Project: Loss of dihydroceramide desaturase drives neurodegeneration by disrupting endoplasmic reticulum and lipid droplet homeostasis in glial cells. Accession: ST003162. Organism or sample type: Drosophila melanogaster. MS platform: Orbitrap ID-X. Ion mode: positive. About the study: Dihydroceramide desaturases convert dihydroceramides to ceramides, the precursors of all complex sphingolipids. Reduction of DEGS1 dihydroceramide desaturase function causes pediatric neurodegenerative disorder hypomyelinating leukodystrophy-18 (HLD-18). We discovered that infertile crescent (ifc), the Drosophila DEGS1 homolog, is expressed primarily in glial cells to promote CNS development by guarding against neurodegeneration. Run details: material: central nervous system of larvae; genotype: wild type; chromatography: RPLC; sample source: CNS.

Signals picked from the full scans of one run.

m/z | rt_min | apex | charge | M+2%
531.408 | 20.58 | 5.4e4 | - | -
1368.381 | 20.63 | 2.5e5 | 1 | -
1409.407 | 20.63 | 1.2e5 | 1 | -
1395.392 | 20.63 | 2.6e5 | 1 | -
772.623 | 20.68 | 4.4e4 | 1 | -
1386.942 | 20.69 | 9.3e4 | 1 | 40
744.592 | 20.69 | 5.6e4 | - | -
1417.913 | 20.78 | 7.9e4 | 1 | 45
1412.958 | 20.78 | 2.4e5 | 1 | 40
1070.327 | 20.80 | 5.2e4 | 1 | 93
750.407 | 20.85 | 6.2e4 | - | -
642.603 | 20.86 | 1.2e5 | 1 | -
572.395 | 20.86 | 4.7e4 | 1 | -
1443.929 | 20.87 | 9.3e4 | 1 | 49
1465.910 | 20.88 | 4.8e4 | 1 | 47
1464.988 | 20.98 | 1.5e5 | 1 | 48
1362.942 | 20.98 | 1.3e5 | 1 | 37
1469.944 | 20.98 | 5.1e4 | 1 | 51
1367.897 | 20.98 | 5.0e4 | 1 | 33
814.670 | 21.02 | 2.4e5 | 1 | 21
1483.426 | 21.02 | 1.0e5 | 1 | -
1443.400 | 21.03 | 2.8e5 | 1 | 94
1469.410 | 21.03 | 2.0e5 | 1 | -
1442.399 | 21.03 | 1.9e5 | - | -
859.251 | 21.05 | 2.1e5 | 1 | 55
772.273 | 21.05 | 9.6e4 | - | -
773.274 | 21.05 | 7.9e4 | 1 | 29
873.267 | 21.05 | 5.1e4 | 1 | 53
1393.912 | 21.07 | 1.2e5 | 1 | 34
1416.898 | 21.07 | 5.8e4 | 1 | -
802.695 | 21.07 | 4.5e4 | - | -
760.647 | 21.08 | 7.9e4 | 1 | -
732.617 | 21.09 | 7.3e4 | 1 | -
1415.894 | 21.09 | 5.5e4 | - | -
800.716 | 21.14 | 2.7e5 | 1 | 15
700.599 | 21.14 | 1.3e5 | - | -
744.653 | 21.15 | 2.2e5 | 1 | 13
721.577 | 21.15 | 7.9e4 | 1 | -
699.595 | 21.16 | 2.8e5 | - | -
684.613 | 21.16 | 6.0e4 | 1 | -
743.633 | 21.16 | 4.5e4 | 1 | -
1419.929 | 21.17 | 1.6e5 | 1 | 43
1441.910 | 21.17 | 8.9e4 | 1 | 37
712.645 | 21.17 | 5.3e4 | 1 | -
757.649 | 21.17 | 4.9e4 | 1 | -
473.265 | 21.19 | 5.2e4 | - | -
1445.944 | 21.24 | 1.3e5 | 1 | -
788.894 | 21.24 | 6.4e4 | 1 | -
738.660 | 21.24 | 5.8e4 | 1 | -
710.629 | 21.25 | 5.4e4 | 1 | -
1467.926 | 21.26 | 7.1e4 | 1 | -
1470.021 | 21.29 | 5.0e4 | - | -
764.676 | 21.32 | 5.6e4 | 1 | -
1467.004 | 21.35 | 1.7e5 | 1 | 55
1471.959 | 21.35 | 6.0e4 | 1 | 40
736.645 | 21.36 | 7.1e4 | - | -
733.703 | 21.39 | 7.6e4 | - | -
1390.974 | 21.48 | 5.2e4 | 1 | 35
790.691 | 21.50 | 1.2e5 | 1 | 18
762.661 | 21.51 | 1.4e5 | 1 | -
746.715 | 21.53 | 1.4e5 | - | -
690.653 | 21.53 | 4.4e4 | 1 | -
816.707 | 21.55 | 2.8e5 | 1 | 20
858.754 | 21.55 | 8.0e4 | 1 | 20
747.718 | 21.55 | 7.7e4 | - | -
1416.990 | 21.55 | 1.2e5 | 1 | 41
872.770 | 21.55 | 5.1e4 | 1 | -
732.699 | 21.56 | 1.5e5 | - | -
793.632 | 21.56 | 8.6e4 | 1 | 16
846.292 | 21.62 | 5.8e4 | 1 | 63
906.259 | 21.65 | 2.6e5 | 1 | 73
1443.004 | 21.65 | 1.1e5 | 1 | 48
947.285 | 21.65 | 4.9e4 | 1 | 74
933.270 | 21.65 | 1.5e5 | 1 | 83
758.569 | 21.66 | 7.7e4 | - | -
732.551 | 21.66 | 5.3e4 | - | -
718.538 | 21.66 | 4.4e4 | - | -
1469.020 | 21.73 | 5.9e4 | - | -
814.692 | 21.75 | 2.8e5 | 1 | -
842.723 | 21.75 | 2.0e5 | 1 | 21
774.733 | 21.75 | 6.6e4 | 1 | -
861.838 | 21.75 | 5.5e4 | 1 | -
1470.024 | 21.75 | 5.0e4 | - | -
875.854 | 21.75 | 4.6e4 | 1 | 19
819.647 | 21.76 | 6.6e4 | 1 | 20
884.770 | 21.76 | 5.2e4 | 1 | 30
882.733 | 21.82 | 7.9e4 | - | -
839.666 | 21.82 | 3.2e5 | 1 | -
853.681 | 21.82 | 2.4e5 | 1 | 20
883.738 | 21.82 | 7.4e4 | - | -
869.742 | 21.82 | 4.8e4 | 1 | -
817.610 | 21.83 | 2.2e5 | 1 | 20
795.628 | 21.83 | 1.4e5 | 1 | 20
740.676 | 21.83 | 1.1e5 | 1 | 14
833.584 | 21.83 | 4.6e4 | 1 | 21
712.645 | 21.84 | 1.3e5 | 1 | -
868.738 | 21.84 | 7.3e4 | - | -
894.754 | 21.86 | 1.1e5 | 1 | -
866.723 | 21.86 | 1.4e5 | 1 | -
840.707 | 21.86 | 7.8e4 | 1 | -
